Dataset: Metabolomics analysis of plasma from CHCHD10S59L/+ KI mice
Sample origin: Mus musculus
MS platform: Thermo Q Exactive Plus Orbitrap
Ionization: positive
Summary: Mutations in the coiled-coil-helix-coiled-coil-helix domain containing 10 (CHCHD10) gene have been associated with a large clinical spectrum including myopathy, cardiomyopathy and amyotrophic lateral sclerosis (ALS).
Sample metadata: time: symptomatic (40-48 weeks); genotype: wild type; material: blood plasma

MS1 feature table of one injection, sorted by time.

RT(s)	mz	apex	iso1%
155	427.118	2.6e6	-
155	168.033	2.6e6	-
155	302.161	1.6e6	-
155	284.150	5.3e5	-
157	134.045	1.1e6	-
157	256.155	5.2e5	-
157	217.083	2.6e6	9
157	154.050	9.1e5	-
158	200.056	1.0e6	-
158	202.071	9.9e5	-
158	301.148	7.4e5	-
158	177.051	6.8e5	-
158	220.082	2.2e6	-
158	282.134	8.2e5	-
158	235.093	6.2e5	-
158	203.053	3.1e6	7
158	181.053	1.7e6	-
158	163.043	6.5e5	-
158	103.051	1.7e6	-
158	254.139	6.5e5	-
159	228.135	2.2e6	-
159	198.077	9.6e5	-
159	119.086	5.7e5	-
159	126.055	1.6e6	-
159	168.066	1.6e6	-
159	278.107	9.6e5	-
159	152.071	9.1e5	-
159	110.061	8.2e5	-
159	222.080	6.5e5	-
159	136.062	2.1e6	-
159	349.053	1.4e6	11
159	305.133	1.0e6	-
159	308.198	9.3e5	-
159	283.166	9.3e5	16
159	258.134	7.0e5	-
159	317.115	6.0e5	30
160	186.149	1.3e6	-
160	182.118	9.2e5	-
160	314.161	8.1e5	-
160	210.149	5.8e5	-
